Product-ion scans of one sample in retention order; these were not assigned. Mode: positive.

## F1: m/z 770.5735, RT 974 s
strong (>30%): 307.0803 325.0904 381.1541
medium (5-30%): 235.0945 261.0745 263.0900 279.0847 308.0843 326.0933 382.1570 399.1627 437.2150 493.2806 511.2892 512.2933 623.4154 624.4186
weak (<5%): 363.1424

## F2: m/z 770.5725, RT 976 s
strong (>30%): 307.0800 325.0909 381.1538
medium (5-30%): 235.0947 261.0749 263.0901 279.0841 308.0822 326.0937 382.1572 399.1638 437.2154 493.2778 511.2874 623.4160 624.4201
weak (<5%): 512.2928 753.5475

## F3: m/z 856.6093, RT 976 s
strong (>30%): 351.1066 407.1696 425.1810 537.3057
medium (5-30%): 305.1022 352.1109 369.1159 408.1666 426.1833 464.2306 481.2471 538.3082 593.3679 649.4318 667.4440 694.6301 779.5698 780.5667

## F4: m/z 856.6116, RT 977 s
strong (>30%): 351.1067 407.1693 425.1802 537.3046
medium (5-30%): 333.0942 352.1103 369.1164 408.1690 426.1824 481.2439 538.3087 593.3687 649.4333 667.4389 694.6357 779.5656 780.5617 856.6118

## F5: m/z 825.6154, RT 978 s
strong (>30%): 334.1641 352.1741 448.2321 464.2998
medium (5-30%): 295.1154 332.1482 335.1658 353.1767 355.1392 374.1595 392.1701 394.1846 449.2383 465.3024 504.2960 634.4311 636.4456 825.6230

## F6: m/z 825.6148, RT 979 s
strong (>30%): 334.1634 352.1748 448.2326 464.3000
medium (5-30%): 295.1151 332.1467 335.1662 353.1774 355.1405 374.1579 392.1710 449.2343 465.3033 467.2622 504.2949 576.4228 634.4281 636.4465

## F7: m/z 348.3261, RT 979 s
strong (>30%): 230.1408 290.1613 331.2738
medium (5-30%): 85.1031 95.0179 106.0821 111.0443 113.0622 123.0534 131.9404 139.0737 167.1408 225.0811 277.2187 287.3025 309.1211 330.2698 330.3409

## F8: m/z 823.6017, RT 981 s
strong (>30%): 334.1629 352.1740 374.1605 392.1694 448.2311 464.2990 504.2961 634.4309
medium (5-30%): 332.1472 350.1573 393.1749 449.2371 462.2820 505.2991 522.3081 635.4351 746.5580 823.6061

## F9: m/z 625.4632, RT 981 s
strong (>30%): 253.0691 409.3825
medium (5-30%): 109.1022 123.1164 137.1321 163.0753 177.1619 181.0483 191.1772 205.1943 209.0789 213.0738 217.1935 259.2412 309.1309 310.1354 327.1421 410.3848

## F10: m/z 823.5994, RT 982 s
strong (>30%): 352.1732 374.1588 392.1694 448.2328 504.2940 634.4331
medium (5-30%): 332.1489 334.1629 350.1576 449.2349 462.2854 464.2986 505.2968 522.3047 560.3567 635.4349 746.5593 823.6035

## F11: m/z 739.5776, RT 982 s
strong (>30%): 308.1487
medium (5-30%): 306.1335 309.1513 420.2725 438.2825 550.4091 551.4108
weak (<5%): 153.0535 234.1462 251.0919 262.1440 269.0984 290.1375 381.2257 409.3811 410.3892 421.2768

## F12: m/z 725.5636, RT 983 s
strong (>30%): 294.1327
medium (5-30%): 295.1360 312.1431 354.1500 406.2572 424.2675 466.2781 536.3936 666.5314
weak (<5%): 248.1263 266.1384 292.1162 313.1442 382.2222 425.2693 512.3551 537.4006 667.5279

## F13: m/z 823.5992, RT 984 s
strong (>30%): 334.1641 350.1599 352.1740 374.1582 392.1698 448.2332 464.3005 504.2940 634.4294
medium (5-30%): 332.1482 353.1780 449.2352 462.2840 522.3077 560.3567 635.4367 746.5568 823.6058

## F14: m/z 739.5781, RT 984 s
strong (>30%): 251.0907 269.1007 308.1485
medium (5-30%): 234.1478 306.1324 309.1511 348.1446 381.2238 404.2059 420.2737 438.2841 550.4098 551.4117 553.3743
weak (<5%): 290.1361 307.1363 311.1104 493.3521

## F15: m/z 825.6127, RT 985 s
strong (>30%): 352.1744 448.2319
medium (5-30%): 332.1484 334.1638 335.1685 350.1582 353.1783 374.1578 392.1698 449.2360 464.3004 465.3025 504.2980 576.4238 634.4329 635.4360 636.4423 825.6208

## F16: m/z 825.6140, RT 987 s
strong (>30%): 352.1751
medium (5-30%): 332.1503 334.1641 335.1680 350.1584 353.1776 374.1581 392.1704 448.2330 449.2342 462.2831 464.3001 465.3006 504.2942 576.4263 634.4299 636.4488 825.6201

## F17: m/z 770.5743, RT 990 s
strong (>30%): 307.0802 325.0909 381.1537
medium (5-30%): 235.0958 263.0904 279.0853 308.0847 326.0948 382.1557 399.1634 437.2165 493.2776 511.2895 512.2935 623.4153 624.4188
weak (<5%): 261.0746 567.3533

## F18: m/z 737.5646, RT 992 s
strong (>30%): 306.1321 308.1485 348.1432 404.2045 478.2789
medium (5-30%): 181.0488 258.1472 307.1349 324.1432 326.1595 349.1454 405.2083 422.2150 438.2840 479.2824 534.3438 550.4078 590.4034

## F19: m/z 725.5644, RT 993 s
strong (>30%): 250.1431 294.1328 312.1416
medium (5-30%): 251.1455 295.1357 313.1451 406.2581 424.2690 512.3576 536.3950 537.3980
weak (<5%): 208.1322 407.2635 425.2723 513.3620

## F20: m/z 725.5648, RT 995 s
strong (>30%): 250.1434 294.1315 312.1445
medium (5-30%): 251.1454 295.1351 313.1481 406.2557 424.2727 536.3959 537.4054
weak (<5%): 110.0552 113.1303 208.1397 222.1037 295.1642 407.2670 576.4029 648.5176

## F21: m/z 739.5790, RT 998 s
strong (>30%): 251.0900 269.1011 308.1485
medium (5-30%): 306.1319 309.1513 311.1116 326.1587 348.1439 381.2263 438.2843 439.2879 493.3534 550.4108 553.3737
weak (<5%): 324.1419 404.2057 551.4138 665.4985

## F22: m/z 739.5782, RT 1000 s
strong (>30%): 269.1013 308.1485
medium (5-30%): 251.0905 290.1369 306.1331 309.1507 326.1588 381.2261 438.2850 439.2881 550.4102 553.3730
weak (<5%): 324.1435 327.1617 420.2723 493.3533 551.4141 662.5328

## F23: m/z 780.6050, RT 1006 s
strong (>30%): 780.6121
medium (5-30%): 143.0790 191.1806 409.3850 433.2901 601.4811 778.5941
weak (<5%): 115.0785 117.0907 140.0819 144.1308 149.1311 242.2863 308.1451 337.0855 410.3819 425.3696 550.4161

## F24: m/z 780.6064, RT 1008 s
strong (>30%): 780.6074
medium (5-30%): 102.0921 117.0872 140.0669 141.1014 142.0974 143.0798 144.1137 184.0714 233.1738 308.1504 409.3911 550.4089 550.4159 778.5934
weak (<5%): 141.1140 149.1226 601.4872

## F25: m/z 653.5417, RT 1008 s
strong (>30%): 225.0751 243.0850
medium (5-30%): 179.0692 207.0641 264.1218 282.1321 355.2101 467.3356
weak (<5%): 161.0588 189.0538 192.1367 262.1052 265.1244 280.1160 283.1346 337.1982 394.2574 579.4602

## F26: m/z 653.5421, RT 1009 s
strong (>30%): 225.0754 243.0852 264.1220 355.2108
medium (5-30%): 207.0646 265.1246 280.1165 282.1319 394.2575 467.3363
weak (<5%): 161.0592 179.0693 189.0541 192.1373 262.1059 283.1348 337.1993 579.4612

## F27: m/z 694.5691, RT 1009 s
strong (>30%): 397.3805 409.3799 694.5709
medium (5-30%): 109.1018 123.1159 135.1137 137.1303 149.1300 177.1637 191.1782 217.1938 257.2218 264.1223 282.1302 285.2577 396.3669 398.3854 410.3829

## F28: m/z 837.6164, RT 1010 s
strong (>30%): 346.1638 364.1741 476.2993
medium (5-30%): 347.1671 365.1769 477.3029 588.4243 648.4450 837.6240
weak (<5%): 318.1703 328.1537 366.1801 406.1868 536.3234 589.4310 649.4507 760.5718 761.5688

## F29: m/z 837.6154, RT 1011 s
strong (>30%): 346.1630 364.1745 476.2991
medium (5-30%): 347.1670 365.1785 477.3044 536.3205 588.4233 648.4456 760.5670 837.6196
weak (<5%): 318.1658 366.1780 406.1835 537.3279 589.4303 649.4487 761.5727

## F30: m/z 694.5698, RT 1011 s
strong (>30%): 397.3800 409.3800
medium (5-30%): 117.0933 123.1159 135.1208 137.1323 147.1153 149.1335 151.1441 161.1331 163.1463 191.1790 243.2110 257.2259 259.2380 398.3927 407.3602 410.3896

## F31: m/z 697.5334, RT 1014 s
strong (>30%): 264.1227 282.1309 329.1161 397.3834 409.3867 410.3875 697.5347
medium (5-30%): 137.1367 177.1663 189.1609 217.1954 225.0771 265.1304 337.2059 394.2515 398.3807 407.3678 695.5842

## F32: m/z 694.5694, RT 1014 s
strong (>30%): 264.1211 282.1263 397.3822 409.3810 694.5726
medium (5-30%): 109.1004 137.1319 161.1281 163.1471 175.1441 177.1590 191.1785 231.2022 271.2441 394.2593 396.3766 398.3847 407.3613

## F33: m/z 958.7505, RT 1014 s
strong (>30%): 760.6808 761.6825 922.7331
medium (5-30%): 259.2039 276.2319 277.2166 294.2414 742.6716 743.6696 762.6884 778.6898 923.7381 924.7378
weak (<5%): 93.0705 137.0578 466.4606 508.4700 779.6965

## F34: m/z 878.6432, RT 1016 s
strong (>30%): 878.6464
medium (5-30%): 242.2848
weak (<5%): 113.1362 143.0785 146.8689 174.1409 237.2141 243.2788 364.1757 381.1495 425.7449 432.1693 434.1824 506.2401 730.4739 862.6227 876.6011 876.7110

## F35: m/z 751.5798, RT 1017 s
strong (>30%): 320.1483 338.1583 450.2834
medium (5-30%): 321.1512 339.1605 451.2878 562.4085 563.4127 674.5339
weak (<5%): 302.1379 322.1521 432.2731 675.5387 751.5814

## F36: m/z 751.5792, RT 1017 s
strong (>30%): 320.1487 338.1589 450.2836
medium (5-30%): 302.1374 321.1510 339.1618 451.2864 562.4103 563.4137 674.5364
weak (<5%): 256.1308 274.1441 432.2737 675.5363 751.5837

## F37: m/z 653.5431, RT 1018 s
strong (>30%): 264.1222 282.1321
medium (5-30%): 192.1369 225.0754 243.0856 265.1248 283.1347 337.1988 355.2096 394.2582 467.3356
weak (<5%): 190.1213 207.0636 236.1276 262.1033 280.1167 395.2584 506.3824

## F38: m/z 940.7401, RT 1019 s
strong (>30%): 778.6913 779.6938
medium (5-30%): 307.0812 325.0911 760.6830 780.6981 940.7384
weak (<5%): 135.0785 326.0926 437.2155 455.2225 567.3541 679.4771 761.6768

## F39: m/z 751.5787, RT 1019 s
strong (>30%): 320.1487 338.1592 450.2845
medium (5-30%): 302.1375 321.1510 339.1611 451.2883 562.4095 563.4131
weak (<5%): 256.1314 274.1424 292.1528 322.1524 432.2749 674.5323 675.5381 751.5820

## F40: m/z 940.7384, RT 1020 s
strong (>30%): 778.6918 779.6959
medium (5-30%): 325.0901 760.6824 780.6964 940.7426
weak (<5%): 135.0797 294.2426 307.0805 326.0959 437.2122 567.3521 679.4750 761.6849

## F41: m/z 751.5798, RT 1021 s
strong (>30%): 320.1486 338.1586 450.2841
medium (5-30%): 302.1368 321.1516 339.1624 451.2878 562.4096 563.4124 674.5347
weak (<5%): 256.1327 274.1425 292.1531 322.1535 432.2732 675.5376 751.5837

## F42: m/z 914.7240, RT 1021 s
strong (>30%): 734.6674 735.6690
medium (5-30%): 716.6548 717.6576 736.6710 896.7172 897.7213
weak (<5%): 261.2195

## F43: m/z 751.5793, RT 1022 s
strong (>30%): 320.1489
medium (5-30%): 302.1370 321.1515 338.1591 339.1622 432.2737 450.2846 451.2878 562.4101 563.4145
weak (<5%): 256.1323 274.1427 292.1532 322.1535 674.5360 751.5821

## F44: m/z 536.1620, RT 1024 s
strong (>30%): 299.0602 503.1042
medium (5-30%): 149.0434 167.0548 223.0626 239.0920 281.0497 297.0797 300.0604 301.0641 359.0267 415.0361 504.1081 505.1040 519.1400 520.1393 521.1405 536.1620

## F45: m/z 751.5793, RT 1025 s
strong (>30%): 320.1485
medium (5-30%): 274.1420 302.1364 321.1511 338.1577 432.2732 450.2842 451.2863 562.4094 563.4119 674.5337
weak (<5%): 256.1314 292.1526 322.1538 339.1611 433.2768 675.5354 751.5800

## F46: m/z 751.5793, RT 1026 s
strong (>30%): 320.1481
medium (5-30%): 274.1419 302.1361 321.1514 338.1581 432.2729 450.2837 562.4092 563.4114
weak (<5%): 256.1325 292.1521 322.1520 339.1622 433.2764 451.2873 674.5325

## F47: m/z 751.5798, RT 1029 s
strong (>30%): 320.1481
medium (5-30%): 321.1510 338.1575 432.2731 450.2833 562.4099 563.4115
weak (<5%): 274.1424 292.1521 302.1377 322.1539 339.1619 451.2861 492.2948 674.5327 734.5554

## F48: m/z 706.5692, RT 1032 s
strong (>30%): 205.1940 409.3808 706.5720
medium (5-30%): 95.0869 109.0984 137.1297 149.1324 152.1141 153.0687 153.1058 153.1336 154.0981 191.1775 203.1795 217.1927 276.1270 294.1287 410.3783

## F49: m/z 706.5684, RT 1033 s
strong (>30%): 294.1322 409.3809 706.5624
medium (5-30%): 95.0876 111.1173 121.0985 135.1153 137.1306 149.1316 153.0795 174.1240 191.1802 205.1903 231.2057 257.2157 276.1190 410.3877 411.3817

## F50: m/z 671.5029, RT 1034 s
strong (>30%): 239.0899 671.5040
medium (5-30%): 240.0925 481.3522
weak (<5%): 211.0914 221.0791 277.1254 278.1254 296.1331 297.1370 351.2125 369.2230 409.3808 410.3859 482.3548 558.3792 558.3894

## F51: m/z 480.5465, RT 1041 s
strong (>30%): 480.5482
medium (5-30%): 163.1481 237.1460
weak (<5%): 95.0872 123.1165 164.1525 195.1163 221.1468 238.1488 255.1555 349.2740 429.4461 430.4507 447.4547 461.4440 463.4449 465.4326 465.4669

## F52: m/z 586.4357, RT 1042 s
strong (>30%): 474.3113 530.3741 586.4370
medium (5-30%): 265.1754 283.1883 475.3156 531.3761
weak (<5%): 135.1170 191.1755 247.1676 284.1897 313.2693 395.3100 418.2483 474.3759 532.3813 551.4999

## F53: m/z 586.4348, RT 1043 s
strong (>30%): 530.3755 586.4373
medium (5-30%): 265.1781 283.1875 284.1918 474.3119 475.3116 531.3797
weak (<5%): 137.1311 191.1793 267.1888 418.2559 532.3781

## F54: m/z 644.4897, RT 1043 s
strong (>30%): 191.1791 409.3804 586.4393 644.4910
medium (5-30%): 95.0851 117.0910 123.1160 175.1300 177.1603 205.1941 217.1976 233.1720 341.3038 342.3099 397.3814 398.3866 410.3893 425.3755

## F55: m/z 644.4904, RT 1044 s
strong (>30%): 175.1357 191.1765 217.1938 341.3030 397.3799 409.3812 425.3750 586.4344 644.4920
medium (5-30%): 95.0853 107.0877 117.0903 177.1629 192.1793 219.1381 342.3093 410.3785 587.4351

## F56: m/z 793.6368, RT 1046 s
strong (>30%): 793.6356
medium (5-30%): 191.1786 409.3782 521.3966 735.5707 736.5845
weak (<5%): 71.0872 193.1826 203.1842 253.2180 351.1124 351.1783 391.2532 409.4174 411.3830 494.3149 522.3798 605.4493

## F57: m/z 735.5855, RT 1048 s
strong (>30%): 391.2594 521.3947 522.3960 735.5840
medium (5-30%): 191.1779 257.2255 279.1292 327.2312 363.1906 392.2593 409.2714 409.3847 410.2737 523.4017 605.4507 606.4560 623.4699
weak (<5%): 577.4573

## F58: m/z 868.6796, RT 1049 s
strong (>30%): 706.6355 707.6367
medium (5-30%): 688.6242 689.6320 708.6396 868.6869
weak (<5%): 261.2185 278.2438 436.2339 452.4063

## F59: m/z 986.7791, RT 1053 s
strong (>30%): 770.7043 788.7126 789.7141 950.7664
medium (5-30%): 117.0916 175.1322 259.2051 276.2310 277.2158 294.2435 405.1185 479.1911 771.7139 790.7186 806.7284 807.7252 807.7324 951.7687

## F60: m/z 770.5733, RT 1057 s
strong (>30%): 285.0954 307.0792 341.1588 381.1533 437.2154 567.3517
medium (5-30%): 267.0848 283.0802 325.0915 382.1563 397.2197 438.2187 453.2847 455.2257 511.2887 583.4193 623.4167 679.4806

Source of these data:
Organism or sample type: Euphorbia fiherenensis
Acquired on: Maxis II q-TOF
Preparation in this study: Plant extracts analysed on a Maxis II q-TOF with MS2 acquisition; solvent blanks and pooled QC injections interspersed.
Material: trunk
Data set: Various plant parts
Keywords: Euphorbia, LC-MS
MassIVE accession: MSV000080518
